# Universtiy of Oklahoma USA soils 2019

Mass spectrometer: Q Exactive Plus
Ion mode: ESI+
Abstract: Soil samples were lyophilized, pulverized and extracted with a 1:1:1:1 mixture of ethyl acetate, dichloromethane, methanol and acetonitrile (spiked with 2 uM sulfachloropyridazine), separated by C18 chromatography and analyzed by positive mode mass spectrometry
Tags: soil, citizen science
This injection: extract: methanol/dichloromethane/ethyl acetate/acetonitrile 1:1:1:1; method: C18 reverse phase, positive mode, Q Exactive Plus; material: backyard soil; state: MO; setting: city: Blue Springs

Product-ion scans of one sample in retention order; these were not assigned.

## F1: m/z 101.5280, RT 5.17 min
[56.965,1.00];[70.013,0.17];[79.018,0.51];[88.024,0.16]

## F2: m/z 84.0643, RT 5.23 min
[56.050,1.00];[67.055,0.03]

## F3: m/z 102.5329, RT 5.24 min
[56.965,1.00];[70.013,0.12];[79.018,0.47];[88.024,0.23]

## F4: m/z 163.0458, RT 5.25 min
[80.945,0.06];[84.960,0.05];[105.034,0.05];[116.966,0.11];[122.019,0.06];[138.034,0.07];[139.982,0.20];[140.030,1.00];[163.046,0.60]

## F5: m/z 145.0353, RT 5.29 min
[60.987,0.05];[78.998,0.07];[97.008,0.11];[104.009,0.04];[121.966,0.07];[122.019,1.00];[145.035,0.13]

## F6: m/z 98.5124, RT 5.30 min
[56.965,1.00]

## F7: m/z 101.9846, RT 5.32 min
[56.965,1.00];[70.013,0.13];[79.018,0.57];[88.024,0.22]

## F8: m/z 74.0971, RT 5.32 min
[56.050,0.14];[57.034,0.07];[57.071,0.02];[74.097,1.00]

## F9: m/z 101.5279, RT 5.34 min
[56.965,1.00];[70.013,0.17];[79.018,0.52];[88.023,0.16]

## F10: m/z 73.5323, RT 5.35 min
[52.154,0.06];[56.050,1.00];[57.034,0.49];[57.056,0.06]

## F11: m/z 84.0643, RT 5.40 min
[56.050,1.00]

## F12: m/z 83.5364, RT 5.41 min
[56.050,1.00];[57.013,0.20];[71.039,0.77]

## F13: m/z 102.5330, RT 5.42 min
[56.965,1.00];[70.013,0.12];[79.018,0.42];[88.023,0.23]

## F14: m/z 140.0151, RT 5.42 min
[56.965,0.33];[57.936,0.03];[74.097,1.00];[114.089,0.10];[116.965,0.03];[116.973,0.15]

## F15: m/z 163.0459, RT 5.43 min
[80.946,0.06];[84.960,0.05];[105.034,0.03];[116.966,0.08];[122.019,0.07];[138.034,0.07];[139.982,0.17];[140.030,1.00];[163.046,0.53]

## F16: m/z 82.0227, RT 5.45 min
[56.965,1.00];[67.042,0.04];[70.928,0.04];[71.065,0.04];[71.069,0.10];[79.018,0.17]

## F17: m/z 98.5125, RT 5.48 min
[56.965,1.00];[70.066,0.03]

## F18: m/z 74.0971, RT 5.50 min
[56.050,0.14];[57.034,0.06];[57.071,0.02];[74.097,1.00]

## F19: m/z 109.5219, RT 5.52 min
[72.938,0.04];[77.999,0.12];[87.004,1.00];[96.010,0.12]

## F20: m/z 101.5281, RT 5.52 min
[56.965,1.00];[70.013,0.16];[79.018,0.49];[88.024,0.16]

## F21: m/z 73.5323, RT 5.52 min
[56.050,1.00];[57.034,0.32];[60.871,0.07];[67.406,0.06]

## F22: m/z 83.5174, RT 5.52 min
[56.050,1.00];[64.041,0.21];[71.876,0.36]

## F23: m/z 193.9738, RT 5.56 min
[58.066,0.26];[107.049,0.17];[135.044,1.00]

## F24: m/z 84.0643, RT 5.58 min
[55.055,0.03];[56.050,1.00];[67.055,0.04]

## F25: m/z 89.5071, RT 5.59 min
[70.066,0.05];[71.069,0.03];[72.045,0.12];[72.081,1.00]

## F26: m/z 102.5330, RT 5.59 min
[56.965,1.00];[70.013,0.14];[79.018,0.42];[88.024,0.23]

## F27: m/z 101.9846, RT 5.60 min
[56.965,1.00];[70.013,0.14];[79.018,0.50];[88.023,0.28]

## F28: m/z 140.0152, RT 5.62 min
[56.965,0.27];[57.935,0.03];[74.097,1.00];[114.089,0.05];[116.972,0.15]

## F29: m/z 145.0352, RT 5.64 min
[60.987,0.04];[62.930,0.04];[78.998,0.07];[97.008,0.11];[104.009,0.04];[121.966,0.09];[122.019,1.00];[145.035,0.16]

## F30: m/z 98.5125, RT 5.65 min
[56.965,1.00];[70.066,0.04]

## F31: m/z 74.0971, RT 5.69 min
[56.050,0.14];[57.034,0.06];[57.071,0.02];[74.097,1.00]

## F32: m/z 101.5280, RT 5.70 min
[56.965,1.00];[59.061,0.03];[70.013,0.16];[79.018,0.50];[88.024,0.17]

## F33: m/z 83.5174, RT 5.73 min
[56.050,1.00];[56.651,0.23];[68.220,0.20];[73.041,0.21]

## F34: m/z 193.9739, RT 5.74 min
[58.066,0.26];[107.049,0.18];[135.044,1.00]

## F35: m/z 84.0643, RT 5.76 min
[56.050,1.00];[67.055,0.04]

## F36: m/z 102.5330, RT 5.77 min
[56.965,1.00];[70.013,0.10];[79.018,0.36];[88.024,0.19]

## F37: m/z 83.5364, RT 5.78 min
[51.730,0.41];[52.774,0.42];[56.050,1.00];[77.210,0.43]

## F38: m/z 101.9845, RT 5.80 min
[56.965,1.00];[70.013,0.12];[79.018,0.50];[88.024,0.27]

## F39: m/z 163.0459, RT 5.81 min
[80.946,0.05];[84.960,0.05];[105.034,0.05];[116.967,0.09];[122.019,0.07];[138.034,0.09];[139.982,0.15];[140.030,1.00];[163.046,0.62]

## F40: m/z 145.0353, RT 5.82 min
[60.987,0.03];[62.930,0.05];[78.998,0.06];[97.008,0.12];[104.009,0.03];[121.966,0.11];[122.019,1.00];[145.035,0.18]

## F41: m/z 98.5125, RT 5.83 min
[56.965,1.00];[70.066,0.03]

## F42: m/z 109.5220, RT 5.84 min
[72.938,0.04];[77.999,0.12];[86.007,0.04];[87.004,1.00];[96.010,0.11];[98.014,0.03]

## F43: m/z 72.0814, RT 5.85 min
[53.039,0.01];[55.019,0.03];[55.055,0.37];[57.058,0.10];[72.081,1.00]

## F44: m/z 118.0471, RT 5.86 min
[55.055,0.12];[58.066,0.42];[59.074,0.44];[72.081,1.00]

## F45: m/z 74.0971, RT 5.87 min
[56.050,0.11];[57.034,0.05];[57.070,0.02];[74.097,1.00]

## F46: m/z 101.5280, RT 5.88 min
[56.965,1.00];[59.061,0.03];[70.013,0.17];[79.018,0.50];[88.024,0.16]

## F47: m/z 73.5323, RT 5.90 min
[51.906,0.09];[56.050,1.00];[56.058,0.13];[57.034,0.42];[71.552,0.12];[71.555,0.09]

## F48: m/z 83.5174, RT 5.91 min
[56.050,1.00];[61.912,0.30];[71.632,0.52]

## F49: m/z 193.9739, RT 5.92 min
[58.066,0.25];[107.049,0.19];[135.044,1.00]

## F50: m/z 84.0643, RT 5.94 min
[56.050,1.00];[67.055,0.04]

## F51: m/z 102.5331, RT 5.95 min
[56.965,1.00];[70.013,0.08];[79.018,0.41];[88.024,0.19]

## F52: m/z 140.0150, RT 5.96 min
[56.965,0.35];[57.935,0.04];[74.097,1.00];[116.972,0.16]

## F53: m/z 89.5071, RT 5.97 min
[72.045,0.12];[72.081,1.00]

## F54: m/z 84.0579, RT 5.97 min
[56.050,0.94];[67.055,0.03];[70.892,0.09];[84.056,1.00]

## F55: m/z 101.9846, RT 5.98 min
[56.965,1.00];[70.013,0.15];[79.018,0.48];[88.024,0.26]

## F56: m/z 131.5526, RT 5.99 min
[69.070,0.05];[78.997,0.05];[80.993,0.04];[86.097,0.97];[97.008,0.11];[99.004,0.49];[104.009,0.03];[122.019,1.00]

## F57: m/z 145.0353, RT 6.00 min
[60.987,0.04];[62.930,0.06];[78.998,0.06];[97.008,0.14];[104.009,0.03];[121.966,0.14];[122.019,1.00];[145.035,0.22]

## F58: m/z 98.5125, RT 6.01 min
[56.965,1.00];[57.045,0.03]

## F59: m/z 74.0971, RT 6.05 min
[56.050,0.11];[57.034,0.06];[57.071,0.02];[74.097,1.00]

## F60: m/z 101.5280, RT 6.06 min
[56.965,1.00];[59.061,0.04];[70.013,0.16];[79.018,0.48];[88.024,0.16]

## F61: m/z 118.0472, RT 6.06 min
[55.055,0.13];[58.066,0.51];[59.074,0.50];[72.081,1.00]

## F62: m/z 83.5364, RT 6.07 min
[56.050,1.00];[74.977,0.21]

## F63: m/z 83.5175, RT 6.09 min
[50.346,0.39];[53.866,0.35];[55.077,0.39];[56.050,1.00];[57.816,0.36];[67.190,0.38];[69.152,0.43];[71.551,0.75]

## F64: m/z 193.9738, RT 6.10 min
[58.066,0.26];[107.049,0.18];[135.044,1.00]

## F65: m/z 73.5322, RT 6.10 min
[51.322,0.06];[53.615,0.06];[56.050,1.00];[56.058,0.14];[57.034,0.15];[57.070,0.12];[71.609,0.12]

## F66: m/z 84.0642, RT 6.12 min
[56.050,1.00];[67.055,0.03]

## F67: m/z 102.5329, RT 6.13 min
[56.965,1.00];[70.013,0.10];[79.018,0.31];[88.024,0.22]

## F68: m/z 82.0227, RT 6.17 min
[56.965,1.00];[71.067,0.16];[79.018,0.05]

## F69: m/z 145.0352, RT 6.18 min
[60.987,0.04];[62.930,0.08];[78.998,0.07];[97.008,0.12];[104.009,0.03];[121.966,0.18];[122.019,1.00];[145.035,0.25]

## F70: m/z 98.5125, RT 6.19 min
[56.965,1.00];[57.045,0.04]

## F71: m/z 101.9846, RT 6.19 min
[56.965,1.00];[70.013,0.15];[79.018,0.54];[88.023,0.29]

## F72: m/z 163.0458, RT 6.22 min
[80.946,0.06];[84.960,0.07];[105.034,0.06];[116.966,0.09];[122.019,0.07];[138.034,0.08];[139.982,0.17];[140.030,1.00];[163.046,0.72]

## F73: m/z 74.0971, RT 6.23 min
[56.050,0.10];[57.034,0.04];[57.071,0.01];[74.097,1.00]

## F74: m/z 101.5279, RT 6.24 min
[56.965,1.00];[59.061,0.05];[70.013,0.15];[79.018,0.48];[88.023,0.16]

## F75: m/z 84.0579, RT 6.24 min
[56.050,1.00];[84.056,0.87]

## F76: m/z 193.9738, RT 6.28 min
[58.066,0.24];[107.049,0.18];[135.044,1.00]

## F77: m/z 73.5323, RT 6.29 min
[56.050,1.00];[57.034,0.43];[59.166,0.08];[64.009,0.09]

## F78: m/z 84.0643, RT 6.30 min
[56.050,1.00]

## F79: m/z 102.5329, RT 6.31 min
[56.965,1.00];[70.013,0.13];[79.018,0.48];[88.024,0.21]

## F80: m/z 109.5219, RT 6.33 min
[72.938,0.05];[77.999,0.13];[86.007,0.03];[87.004,1.00];[90.948,0.03];[96.010,0.11];[98.014,0.03]

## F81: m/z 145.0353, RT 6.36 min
[60.987,0.04];[62.930,0.11];[78.998,0.07];[97.008,0.14];[103.956,0.04];[104.009,0.04];[121.966,0.22];[122.019,1.00];[140.030,0.04];[145.035,0.25]

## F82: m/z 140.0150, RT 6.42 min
[56.965,0.27];[57.935,0.03];[74.097,1.00];[114.089,0.06];[116.972,0.15]

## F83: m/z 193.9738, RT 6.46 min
[58.066,0.26];[107.049,0.17];[135.044,1.00];[176.070,0.03]

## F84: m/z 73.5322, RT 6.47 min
[50.630,0.08];[51.566,0.08];[56.050,1.00];[56.643,0.07];[57.034,0.19];[59.563,0.09];[71.490,0.12]

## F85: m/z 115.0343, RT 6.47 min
[69.070,1.00];[70.066,0.98];[73.065,0.18];[73.077,0.14]

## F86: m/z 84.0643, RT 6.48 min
[56.050,1.00]

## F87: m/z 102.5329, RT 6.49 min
[56.965,1.00];[70.013,0.08];[79.018,0.38];[88.023,0.18]

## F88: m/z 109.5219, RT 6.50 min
[72.938,0.04];[77.999,0.14];[86.007,0.03];[87.004,1.00];[96.010,0.13];[98.014,0.04]

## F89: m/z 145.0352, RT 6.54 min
[60.987,0.04];[62.930,0.11];[78.998,0.06];[84.960,0.04];[97.008,0.12];[103.956,0.04];[121.966,0.26];[122.019,1.00];[140.030,0.04];[145.035,0.24]

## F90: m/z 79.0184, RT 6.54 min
[61.011,0.12];[63.998,0.47];[65.121,0.06];[69.604,0.05];[72.222,0.08];[79.022,1.00]

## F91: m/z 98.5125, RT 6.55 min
[56.965,1.00];[57.045,0.05];[70.066,0.06];[71.054,0.04]

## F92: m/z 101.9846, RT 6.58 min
[56.965,1.00];[70.013,0.14];[79.018,0.54];[88.024,0.25]

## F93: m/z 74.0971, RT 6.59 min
[56.050,0.11];[57.034,0.04];[57.045,0.01];[57.070,0.02];[74.097,1.00]

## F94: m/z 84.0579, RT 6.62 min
[56.050,0.99];[84.056,1.00]

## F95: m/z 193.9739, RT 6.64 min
[58.066,0.30];[107.049,0.23];[135.044,1.00];[152.947,0.04];[170.958,0.04];[176.071,0.04]

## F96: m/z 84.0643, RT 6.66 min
[56.050,1.00]

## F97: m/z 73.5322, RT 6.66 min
[54.039,0.08];[56.050,1.00];[57.034,0.19];[66.428,0.09]

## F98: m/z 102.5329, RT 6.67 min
[56.965,1.00];[70.013,0.10];[79.018,0.39];[88.023,0.18]

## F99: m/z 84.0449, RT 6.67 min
[56.050,0.22];[84.045,1.00]

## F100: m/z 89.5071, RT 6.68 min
[61.029,0.04];[72.045,0.14];[72.081,1.00]

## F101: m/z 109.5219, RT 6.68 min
[72.938,0.05];[77.999,0.14];[86.007,0.05];[87.004,1.00];[96.010,0.11];[98.014,0.03]

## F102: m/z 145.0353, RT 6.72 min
[60.987,0.04];[62.930,0.16];[78.998,0.06];[84.960,0.03];[97.008,0.15];[103.956,0.05];[104.009,0.03];[121.966,0.41];[122.019,1.00];[145.035,0.25]

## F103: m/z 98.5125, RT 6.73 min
[56.965,1.00];[57.045,0.07]

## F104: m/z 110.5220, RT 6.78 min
[56.965,0.11];[72.938,0.07];[77.999,0.13];[87.004,1.00];[88.005,0.25];[88.023,0.14];[90.948,0.05];[96.010,0.12];[97.010,0.13];[99.014,0.06]

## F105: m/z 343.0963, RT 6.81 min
[56.965,0.59];[131.038,0.16];[149.048,0.37];[197.012,0.26];[253.074,0.79];[271.085,0.31];[279.053,0.59];[297.064,1.00];[302.069,0.27];[320.080,0.25]

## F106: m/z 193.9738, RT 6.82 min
[58.066,0.29];[107.049,0.17];[135.044,1.00]

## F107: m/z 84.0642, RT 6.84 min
[55.055,0.03];[56.050,1.00];[69.928,0.03]

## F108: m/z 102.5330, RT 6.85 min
[56.965,1.00];[70.013,0.14];[79.018,0.46];[88.023,0.16]

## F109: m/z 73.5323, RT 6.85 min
[56.050,1.00];[56.086,0.10];[57.034,0.48]

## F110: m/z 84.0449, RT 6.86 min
[56.050,0.24];[84.045,1.00]

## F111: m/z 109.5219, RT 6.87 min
[69.045,0.03];[72.938,0.04];[77.999,0.14];[86.007,0.04];[87.004,1.00];[90.948,0.03];[96.010,0.12];[98.014,0.04]

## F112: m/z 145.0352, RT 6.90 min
[62.930,0.26];[78.998,0.07];[84.960,0.05];[97.008,0.14];[103.956,0.07];[104.009,0.04];[120.023,0.04];[121.966,0.59];[122.019,1.00];[145.035,0.33]

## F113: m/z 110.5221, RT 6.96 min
[56.965,0.09];[72.938,0.05];[77.999,0.11];[87.004,1.00];[88.005,0.26];[88.024,0.10];[90.948,0.05];[96.010,0.09];[97.010,0.13];[99.014,0.06]

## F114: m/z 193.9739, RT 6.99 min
[58.066,0.29];[107.049,0.16];[135.044,1.00]

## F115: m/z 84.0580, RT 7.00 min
[56.050,0.93];[67.055,0.03];[84.056,1.00]

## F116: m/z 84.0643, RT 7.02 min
[56.050,1.00];[67.055,0.04];[71.008,0.03]

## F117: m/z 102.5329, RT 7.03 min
[56.965,1.00];[70.013,0.12];[79.018,0.47];[88.024,0.28]

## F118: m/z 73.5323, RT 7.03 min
[56.050,1.00];[56.058,0.14];[57.034,0.20];[57.071,0.18];[58.492,0.08];[71.790,0.13]
